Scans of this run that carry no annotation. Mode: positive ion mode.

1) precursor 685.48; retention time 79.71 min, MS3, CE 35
High, above 40% of base peak: 502.669
Mid, 10-40%: 626.617

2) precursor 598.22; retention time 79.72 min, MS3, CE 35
High, above 40% of base peak: 532.326; 580.150
Mid, 10-40%: 514.438; 562.263
Low, below 10%: 219.952; 313.116; 544.328

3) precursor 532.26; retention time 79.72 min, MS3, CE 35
High, above 40% of base peak: 514.328
Mid, 10-40%: 220.051; 313.378

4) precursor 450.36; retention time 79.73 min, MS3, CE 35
High, above 40% of base peak: 391.243
Mid, 10-40%: 392.243
Low, below 10%: 162.976; 181.064; 211.021; 255.336; 256.280; 267.244

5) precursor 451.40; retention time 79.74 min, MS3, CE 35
High, above 40% of base peak: 392.378
Mid, 10-40%: 391.474
Low, below 10%: 162.920; 164.192; 180.964; 210.927; 212.138; 283.877

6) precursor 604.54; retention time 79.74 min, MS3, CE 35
High, above 40% of base peak: 247.704; 263.112; 265.269; 342.429
Mid, 10-40%: 174.020; 177.160; 188.908; 246.329; 264.524; 266.055; 266.851; 320.923; 322.399; 373.855; 512.634; 530.899; 548.060; 586.922
Low, below 10%: 268.270; 318.801

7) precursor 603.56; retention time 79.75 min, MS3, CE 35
High, above 40% of base peak: 247.556; 263.230; 265.021; 321.416; 382.627; 529.866

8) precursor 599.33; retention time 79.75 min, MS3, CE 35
High, above 40% of base peak: 533.456; 581.205
Mid, 10-40%: 515.372; 532.560; 562.291; 563.310; 580.325
Low, below 10%: 187.982; 286.181; 311.447; 314.297; 443.005; 455.645; 514.296; 545.588

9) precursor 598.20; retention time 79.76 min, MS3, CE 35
High, above 40% of base peak: 532.367; 580.263
Mid, 10-40%: 514.462; 562.334
Low, below 10%: 220.064; 313.240; 454.246; 544.323

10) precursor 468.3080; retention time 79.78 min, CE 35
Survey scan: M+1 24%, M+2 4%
High, above 40% of base peak: 451.395
Mid, 10-40%: 184.051; 450.393
Low, below 10%: 185.123

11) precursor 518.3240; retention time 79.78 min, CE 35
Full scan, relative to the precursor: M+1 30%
High, above 40% of base peak: 500.372
Mid, 10-40%: 184.052

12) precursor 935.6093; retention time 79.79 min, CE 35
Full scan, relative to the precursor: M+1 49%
High, above 40% of base peak: 468.369
Mid, 10-40%: 450.405; 571.233
Low, below 10%: 482.394

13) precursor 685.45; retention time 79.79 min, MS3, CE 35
High, above 40% of base peak: 626.465
Mid, 10-40%: 277.957; 502.609; 667.834
Low, below 10%: 308.343; 465.222; 516.468; 641.326

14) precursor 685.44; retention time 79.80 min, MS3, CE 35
High, above 40% of base peak: 502.507; 626.013; 626.624
Mid, 10-40%: 264.252; 284.979; 668.158
Low, below 10%: 247.325; 280.443

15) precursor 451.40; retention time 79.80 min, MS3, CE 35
High, above 40% of base peak: 392.338
Mid, 10-40%: 391.250
Low, below 10%: 212.014; 256.228; 268.149

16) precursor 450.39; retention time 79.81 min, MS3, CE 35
High, above 40% of base peak: 391.292; 392.353
Low, below 10%: 162.940; 180.942; 255.257; 256.310; 267.298

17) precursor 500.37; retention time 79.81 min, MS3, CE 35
High, above 40% of base peak: 441.251
Low, below 10%: 162.821; 180.758; 187.379; 213.401; 305.197; 498.558

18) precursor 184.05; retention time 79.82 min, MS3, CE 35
High, above 40% of base peak: 86.006; 124.887
Mid, 10-40%: 56.987; 60.024
Low, below 10%: 70.939; 84.248

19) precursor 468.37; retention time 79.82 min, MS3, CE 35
High, above 40% of base peak: 450.353
Low, below 10%: 184.043

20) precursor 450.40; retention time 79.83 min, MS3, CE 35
High, above 40% of base peak: 391.362
Low, below 10%: 343.941

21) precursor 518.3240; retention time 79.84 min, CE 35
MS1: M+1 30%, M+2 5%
High, above 40% of base peak: 500.358
Mid, 10-40%: 184.100

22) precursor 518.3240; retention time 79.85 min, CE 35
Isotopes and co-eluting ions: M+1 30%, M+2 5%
High, above 40% of base peak: 500.388
Mid, 10-40%: 184.000; 501.386
Low, below 10%: 184.956

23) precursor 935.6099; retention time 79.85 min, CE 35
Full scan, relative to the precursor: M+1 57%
High, above 40% of base peak: 468.423
Mid, 10-40%: 450.390; 571.413
Low, below 10%: 482.426; 570.744; 876.447

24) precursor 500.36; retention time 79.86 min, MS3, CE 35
High, above 40% of base peak: 441.361
Low, below 10%: 163.143; 181.226; 261.284; 270.892; 317.297

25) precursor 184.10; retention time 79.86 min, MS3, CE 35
High, above 40% of base peak: 85.970; 124.835
Mid, 10-40%: 59.929; 165.991
Low, below 10%: 71.155

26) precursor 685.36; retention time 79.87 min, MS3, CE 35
High, above 40% of base peak: 626.436
Mid, 10-40%: 502.480
Low, below 10%: 264.387; 278.289; 623.411; 625.310; 642.053; 667.407

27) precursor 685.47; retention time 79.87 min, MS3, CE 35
High, above 40% of base peak: 502.480; 626.551
Mid, 10-40%: 406.256
Low, below 10%: 280.394; 370.416

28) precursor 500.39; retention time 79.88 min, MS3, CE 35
High, above 40% of base peak: 441.259
Low, below 10%: 161.030; 162.965; 180.933; 261.256; 305.290; 317.142; 442.302

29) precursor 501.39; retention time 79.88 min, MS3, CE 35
High, above 40% of base peak: 442.376
Mid, 10-40%: 441.392
Low, below 10%: 158.066; 162.962; 167.009; 178.805; 180.943; 183.162; 185.971; 189.251; 306.406; 318.255

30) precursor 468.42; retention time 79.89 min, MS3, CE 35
High, above 40% of base peak: 450.363
Mid, 10-40%: 184.064
Low, below 10%: 397.969

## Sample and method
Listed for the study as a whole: food metagenome, blank sample
Acquired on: LTQ-FT (Thermo Fisher Scientific)
Sample: food: Bread; organism: food metagenome
Project: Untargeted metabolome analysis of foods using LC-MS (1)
